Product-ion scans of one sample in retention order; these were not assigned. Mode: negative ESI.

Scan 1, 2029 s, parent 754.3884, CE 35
| m/z | rel. int. |
|---|---|
| 719.450 | 92 |
| 736.404 | 100 |

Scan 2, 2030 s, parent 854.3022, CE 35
| m/z | rel. int. |
|---|---|
| 376.233 | 9 |
| 418.215 | 4 |
| 436.281 | 57 |
| 537.130 | 100 |
| 662.331 | 9 |
| 764.118 | 68 |
| 835.482 | 3 |

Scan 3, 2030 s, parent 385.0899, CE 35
| m/z | rel. int. |
|---|---|
| 163.017 | 12 |
| 180.998 | 100 |
| 202.966 | 19 |
| 326.022 | 4 |
| 335.049 | 4 |
| 341.152 | 3 |
| 355.256 | 13 |
| 367.174 | 5 |
| 369.991 | 4 |

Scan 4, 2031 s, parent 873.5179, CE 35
| m/z | rel. int. |
|---|---|
| 273.058 | 14 |
| 307.174 | 19 |
| 534.422 | 26 |
| 615.632 | 19 |
| 698.466 | 27 |
| 699.481 | 72 |
| 742.517 | 100 |
| 854.468 | 17 |
| 855.494 | 32 |
| 856.402 | 19 |

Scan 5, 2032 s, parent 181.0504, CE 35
| m/z | rel. int. |
|---|---|
| 135.045 | 9 |
| 162.977 | 100 |

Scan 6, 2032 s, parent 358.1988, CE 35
| m/z | rel. int. |
|---|---|
| 131.043 | 4 |
| 173.072 | 9 |
| 180.101 | 14 |
| 223.131 | 12 |
| 224.109 | 5 |
| 241.108 | 11 |
| 298.280 | 4 |
| 316.366 | 23 |
| 340.237 | 100 |
| 341.284 | 13 |

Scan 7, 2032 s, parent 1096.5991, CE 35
| m/z | rel. int. |
|---|---|
| 443.367 | 7 |
| 629.345 | 3 |
| 766.503 | 100 |
| 894.621 | 9 |
| 1079.524 | 3 |

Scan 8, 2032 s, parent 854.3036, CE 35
| m/z | rel. int. |
|---|---|
| 376.306 | 4 |
| 418.250 | 4 |
| 436.185 | 60 |
| 537.122 | 100 |
| 662.265 | 10 |
| 764.144 | 67 |
| 835.553 | 4 |

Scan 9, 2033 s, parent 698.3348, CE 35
| m/z | rel. int. |
|---|---|
| 436.331 | 11 |
| 533.431 | 7 |
| 551.350 | 7 |
| 565.413 | 3 |
| 583.406 | 5 |
| 662.361 | 12 |
| 680.390 | 100 |
| 681.389 | 5 |

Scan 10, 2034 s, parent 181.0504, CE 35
| m/z | rel. int. |
|---|---|
| 135.014 | 11 |
| 163.003 | 100 |

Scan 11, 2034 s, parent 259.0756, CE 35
| m/z | rel. int. |
|---|---|
| 128.040 | 3 |
| 167.047 | 92 |
| 211.119 | 79 |
| 215.073 | 100 |

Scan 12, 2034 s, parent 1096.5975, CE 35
| m/z | rel. int. |
|---|---|
| 443.397 | 9 |
| 629.529 | 3 |
| 766.486 | 100 |
| 894.598 | 12 |
| 1078.588 | 4 |
| 1079.687 | 4 |

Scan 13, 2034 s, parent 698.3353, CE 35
| m/z | rel. int. |
|---|---|
| 436.305 | 11 |
| 533.319 | 7 |
| 551.462 | 6 |
| 583.509 | 5 |
| 662.379 | 11 |
| 680.436 | 100 |
| 681.481 | 5 |

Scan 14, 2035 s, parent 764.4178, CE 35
| m/z | rel. int. |
|---|---|
| 358.059 | 30 |
| 405.200 | 30 |
| 436.107 | 100 |
| 536.974 | 42 |
| 582.397 | 85 |
| 585.739 | 29 |
| 599.569 | 47 |
| 673.901 | 30 |
| 746.361 | 66 |
| 755.561 | 37 |

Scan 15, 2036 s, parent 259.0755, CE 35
| m/z | rel. int. |
|---|---|
| 167.024 | 100 |
| 211.053 | 79 |
| 215.063 | 95 |

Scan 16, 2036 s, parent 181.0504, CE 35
| m/z | rel. int. |
|---|---|
| 135.055 | 10 |
| 162.937 | 100 |

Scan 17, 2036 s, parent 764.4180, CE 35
| m/z | rel. int. |
|---|---|
| 404.178 | 14 |
| 405.468 | 6 |
| 537.220 | 45 |
| 582.432 | 100 |
| 645.188 | 6 |
| 662.337 | 11 |
| 672.609 | 9 |
| 720.554 | 16 |
| 742.827 | 10 |
| 746.320 | 17 |

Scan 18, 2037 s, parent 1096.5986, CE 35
| m/z | rel. int. |
|---|---|
| 443.420 | 8 |
| 629.450 | 4 |
| 766.613 | 100 |
| 894.597 | 11 |
| 1078.560 | 3 |
| 1079.603 | 5 |

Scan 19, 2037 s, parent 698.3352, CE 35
| m/z | rel. int. |
|---|---|
| 436.283 | 11 |
| 533.317 | 8 |
| 551.390 | 6 |
| 583.474 | 4 |
| 662.394 | 9 |
| 680.418 | 100 |
| 681.427 | 4 |

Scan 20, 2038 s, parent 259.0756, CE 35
| m/z | rel. int. |
|---|---|
| 167.041 | 98 |
| 211.030 | 76 |
| 215.109 | 100 |

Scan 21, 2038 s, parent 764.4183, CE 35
| m/z | rel. int. |
|---|---|
| 405.303 | 31 |
| 435.916 | 17 |
| 508.327 | 19 |
| 537.017 | 73 |
| 582.607 | 95 |
| 676.737 | 51 |
| 684.126 | 17 |
| 699.890 | 34 |
| 720.512 | 53 |
| 746.330 | 100 |

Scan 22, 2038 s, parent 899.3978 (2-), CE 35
| m/z | rel. int. |
|---|---|
| 290.205 | 5 |
| 732.107 | 10 |
| 754.083 | 100 |
| 868.948 | 4 |
| 877.652 | 7 |
| 881.639 | 5 |
| 1217.604 | 5 |
| 1491.621 | 5 |
| 1508.644 | 26 |
| 1509.620 | 14 |

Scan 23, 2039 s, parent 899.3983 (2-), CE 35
| m/z | rel. int. |
|---|---|
| 290.158 | 5 |
| 732.019 | 7 |
| 753.951 | 100 |
| 877.561 | 6 |
| 881.625 | 3 |
| 1217.559 | 7 |
| 1491.666 | 6 |
| 1508.576 | 33 |

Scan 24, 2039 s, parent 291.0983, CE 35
| m/z | rel. int. |
|---|---|
| 109.028 | 6 |
| 118.933 | 12 |
| 127.015 | 51 |
| 141.097 | 5 |
| 163.064 | 4 |
| 185.031 | 16 |
| 246.169 | 9 |
| 247.135 | 100 |

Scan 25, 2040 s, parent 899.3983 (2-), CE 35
| m/z | rel. int. |
|---|---|
| 290.189 | 4 |
| 731.972 | 9 |
| 753.945 | 100 |
| 833.430 | 4 |
| 868.930 | 3 |
| 877.479 | 6 |
| 881.658 | 6 |
| 1217.626 | 7 |
| 1491.685 | 8 |
| 1508.648 | 31 |

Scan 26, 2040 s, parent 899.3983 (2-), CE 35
| m/z | rel. int. |
|---|---|
| 290.169 | 5 |
| 732.178 | 10 |
| 745.148 | 5 |
| 754.132 | 100 |
| 833.611 | 4 |
| 877.862 | 6 |
| 1217.604 | 5 |
| 1491.571 | 5 |
| 1508.554 | 25 |
| 1509.617 | 16 |

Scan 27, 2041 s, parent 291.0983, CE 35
| m/z | rel. int. |
|---|---|
| 109.013 | 7 |
| 119.012 | 12 |
| 126.950 | 46 |
| 141.070 | 4 |
| 162.954 | 4 |
| 185.041 | 17 |
| 246.303 | 12 |
| 247.126 | 100 |

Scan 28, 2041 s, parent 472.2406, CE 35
| m/z | rel. int. |
|---|---|
| 197.189 | 8 |
| 212.239 | 3 |
| 224.160 | 6 |
| 241.111 | 100 |
| 259.216 | 5 |
| 437.159 | 3 |
| 454.248 | 27 |
| 455.239 | 19 |

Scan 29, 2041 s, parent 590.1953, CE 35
| m/z | rel. int. |
|---|---|
| 259.188 | 5 |
| 330.114 | 100 |

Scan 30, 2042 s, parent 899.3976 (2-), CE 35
| m/z | rel. int. |
|---|---|
| 290.058 | 5 |
| 731.989 | 8 |
| 753.914 | 100 |
| 833.352 | 3 |
| 868.909 | 3 |
| 877.355 | 6 |
| 881.560 | 5 |
| 1217.741 | 6 |
| 1491.727 | 7 |
| 1508.616 | 37 |

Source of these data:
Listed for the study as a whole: food metagenome, blank sample
Mass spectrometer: LTQ-FT (Thermo Fisher Scientific)
Sample: organism: food metagenome; food: Cheese (Parmesan)
Data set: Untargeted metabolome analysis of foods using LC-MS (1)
